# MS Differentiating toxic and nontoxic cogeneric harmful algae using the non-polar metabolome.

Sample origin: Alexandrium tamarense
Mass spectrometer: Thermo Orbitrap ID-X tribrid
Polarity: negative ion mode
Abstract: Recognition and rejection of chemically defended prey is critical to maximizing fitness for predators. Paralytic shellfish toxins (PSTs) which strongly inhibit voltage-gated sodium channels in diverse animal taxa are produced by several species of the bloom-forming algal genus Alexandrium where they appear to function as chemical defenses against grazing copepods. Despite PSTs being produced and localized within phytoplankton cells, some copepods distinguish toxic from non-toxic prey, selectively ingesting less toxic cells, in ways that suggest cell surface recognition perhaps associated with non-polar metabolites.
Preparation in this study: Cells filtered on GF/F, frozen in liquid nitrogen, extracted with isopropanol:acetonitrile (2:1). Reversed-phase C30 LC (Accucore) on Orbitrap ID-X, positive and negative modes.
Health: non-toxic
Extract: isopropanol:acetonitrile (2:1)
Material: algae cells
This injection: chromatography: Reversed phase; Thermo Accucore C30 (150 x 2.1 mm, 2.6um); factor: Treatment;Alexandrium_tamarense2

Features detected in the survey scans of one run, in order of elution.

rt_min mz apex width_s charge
3.10 619.436 1.8e5 4 1
3.10 704.495 1.8e5 4 -
3.10 929.473 1.3e5 3 1
3.10 607.411 1.3e5 3 -
3.10 605.397 1.1e5 4 -
3.11 855.595 4.4e5 3 1
3.11 760.454 3.3e5 3 1
3.11 283.265 2.2e5 4 -
3.11 744.460 1.7e5 3 -
3.11 953.494 1.6e5 3 1
3.11 796.505 1.5e5 4 -
3.11 848.502 1.3e5 3 -
3.11 834.606 1.3e5 3 -
3.11 1706.012 1.1e5 3 1
3.11 241.011 1.0e5 6 -
3.12 788.486 6.3e5 3 -
3.12 669.452 4.5e5 4 1
3.12 896.517 3.5e5 3 1
3.12 509.459 2.6e5 5 1
3.12 1673.098 2.5e5 3 1
3.12 259.002 1.5e5 6 -
3.12 1593.020 1.1e5 3 1
3.13 1253.773 2.3e5 3 1
3.13 867.507 1.3e5 4 -
3.14 158.975 5.9e5 2 -
3.14 729.471 2.8e5 3 1
3.14 920.647 1.6e5 6 -
3.14 729.516 1.5e5 6 -
3.15 574.414 3.9e5 3 1
3.15 231.932 1.7e5 8 -
3.15 696.542 1.4e5 8 -
3.15 717.494 1.3e5 5 -
3.15 741.472 6.2e5 4 1
3.15 1055.596 3.4e5 4 1
3.15 662.446 3.0e5 5 -
3.15 703.456 2.6e5 7 1
3.15 168.836 2.1e5 3 -
3.15 455.353 1.1e5 4 -
3.16 593.515 3.3e5 9 1
3.16 199.805 3.0e5 3 -
3.16 715.479 2.4e5 12 -
3.16 729.472 2.2e5 2 -
3.16 1031.596 2.1e5 5 1
3.16 1583.981 1.5e5 2 1
3.17 649.411 6.6e5 3 1
3.17 831.455 6.5e5 3 1
3.17 693.418 5.8e5 4 1
3.17 673.468 4.5e5 11 -
3.17 686.477 4.0e5 12 1
3.17 766.547 3.3e5 3 1
3.17 641.478 3.3e5 3 1
3.17 950.529 3.2e5 3 1
3.17 728.459 2.6e5 4 -
3.17 692.422 1.8e5 3 -
3.17 887.532 1.8e5 4 1
3.17 495.370 1.1e5 3 -
3.18 197.808 5.7e5 3 -
3.18 195.811 4.7e5 3 -
3.18 664.479 4.6e5 3 -
3.18 170.833 3.1e5 3 -
3.18 955.564 2.6e5 3 1
3.18 172.830 1.9e5 3 -
3.18 733.574 1.7e5 4 1
3.18 769.465 1.4e5 4 -
3.18 647.453 1.2e5 5 -
3.18 485.433 1.1e5 4 -
3.18 437.023 1.1e5 5 -
3.18 879.503 1.1e5 4 1
3.18 283.001 1.0e5 3 -
3.18 787.468 1.0e5 3 -
3.19 789.483 1.9e5 3 -
3.19 439.380 1.9e5 12 1
3.19 693.495 1.6e5 4 -
3.19 620.489 1.2e5 3 -
3.19 810.483 1.0e5 3 -
3.20 981.580 5.2e5 3 1
3.20 807.483 3.7e5 3 1
3.20 1143.633 3.1e5 4 1
3.20 858.574 2.8e5 3 -
3.20 1590.024 2.0e5 2 -
3.20 600.430 2.0e5 6 1
3.20 931.489 1.9e5 2 -
3.20 656.466 1.8e5 3 -
3.20 1762.072 1.4e5 2 1
3.20 479.411 1.4e5 5 -
3.20 638.446 1.3e5 4 -
3.20 577.483 1.1e5 4 -
3.21 885.499 5.5e5 3 1
3.21 877.216 5.0e5 4 1
3.21 1635.064 3.2e5 3 1
3.21 1111.589 1.6e5 3 1
3.22 1689.109 4.3e5 3 1
3.22 772.558 2.2e5 4 1
3.22 816.481 1.6e5 5 -
3.22 997.596 1.3e5 3 1
3.22 734.482 1.2e5 4 -
3.23 931.688 3.4e5 4 1
3.23 1915.198 3.1e5 4 1
3.23 1065.271 2.1e5 3 1
3.23 737.521 1.0e5 7 -
3.24 837.516 6.2e5 4 1
3.24 906.567 3.8e5 4 1
3.24 459.327 2.5e5 5 1
3.24 857.565 1.1e5 4 -
3.25 984.582 5.0e5 4 1
3.25 788.486 3.8e5 4 -
3.25 931.564 3.1e5 4 1
3.25 731.558 2.1e5 4 1
3.25 505.333 1.3e5 4 -
3.26 739.479 2.5e5 7 1
3.26 828.548 2.1e5 3 1
3.26 751.467 1.6e5 5 1
3.26 754.475 1.3e5 7 -
3.26 856.560 1.1e5 6 -
3.27 818.496 3.3e5 4 1
3.27 1739.125 1.5e5 3 1
3.28 791.487 5.3e5 4 1
3.28 691.455 4.1e5 4 1
3.29 839.498 5.9e5 5 1
3.29 718.511 5.7e5 5 1
3.29 1639.093 4.8e5 3 1
3.29 806.535 3.7e5 4 1
3.29 756.542 2.0e5 4 1
3.29 772.490 1.5e5 6 -
3.29 663.448 1.4e5 3 -
3.29 959.720 1.2e5 5 -
3.29 569.421 1.1e5 9 1
3.29 857.498 1.0e5 6 -
3.30 673.468 2.4e5 4 1
3.30 753.471 2.3e5 9 -
3.30 715.479 2.1e5 13 1
3.30 847.569 1.5e5 4 -
3.30 790.548 1.3e5 4 1
3.31 884.551 6.4e5 6 1
3.31 1422.993 3.7e5 3 1
3.31 831.538 3.2e5 4 1
3.31 935.514 2.5e5 6 1
3.31 649.468 2.2e5 4 1
3.31 579.499 1.6e5 4 -
3.31 688.461 1.0e5 5 -
3.32 789.483 6.3e5 4 1
3.32 853.579 2.3e5 3 1
3.32 634.505 2.3e5 2 1
3.32 723.484 1.8e5 4 1
3.32 999.534 1.6e5 4 1
3.32 706.511 1.4e5 4 -
3.32 1257.855 1.2e5 2 1
3.32 705.471 1.2e5 4 -
3.33 694.437 3.4e5 4 -
3.33 779.487 3.0e5 4 1
3.33 760.558 2.8e5 5 1
3.33 581.515 1.6e5 9 1
3.33 664.516 1.4e5 5 1
3.34 745.466 2.1e5 5 1
3.34 765.404 1.7e5 3 -
3.34 727.515 1.3e5 5 1
3.34 607.530 1.2e5 11 -
3.34 684.484 1.2e5 2 -
3.34 699.461 1.1e5 5 -
3.34 934.627 1.1e5 4 1
3.34 763.421 1.1e5 3 -
3.34 741.471 1.0e5 4 1
3.35 748.498 3.8e5 3 1
3.35 911.514 1.9e5 3 1
3.35 1007.595 1.5e5 3 1
3.35 714.472 1.4e5 4 -
3.35 860.590 1.4e5 5 -
3.35 493.427 1.3e5 5 1
3.35 688.492 1.3e5 4 -
3.35 1307.701 1.1e5 4 1
3.35 469.030 1.1e5 10 -
3.35 672.479 1.0e5 3 -
3.35 755.468 1.0e5 6 -
3.36 815.499 5.9e5 4 1
3.36 955.564 4.2e5 5 1
3.36 835.482 1.1e5 3 -
3.37 1001.514 2.8e5 6 1
3.37 890.600 2.2e5 4 1
3.37 794.488 2.0e5 3 1
3.37 781.457 1.9e5 3 1
3.37 657.450 1.6e5 4 1
3.37 341.004 1.3e5 15 -
3.38 819.538 5.0e5 5 1
3.38 855.488 2.4e5 4 1
3.38 981.580 2.1e5 6 1
3.38 710.557 1.7e5 5 -
3.38 1063.888 1.6e5 3 1
3.38 1095.633 1.3e5 4 1
3.38 345.104 1.2e5 12 -
3.38 858.574 1.2e5 4 -
3.38 664.479 1.2e5 4 -
3.38 358.994 1.1e5 8 -
3.38 656.418 1.0e5 3 -
3.39 984.839 4.3e5 4 1
3.39 625.422 2.6e5 4 -
3.39 835.569 2.2e5 3 -
3.39 755.487 1.1e5 5 -
3.39 842.579 3.2e5 6 1
3.39 817.511 2.9e5 4 -
3.39 993.664 1.2e5 4 -
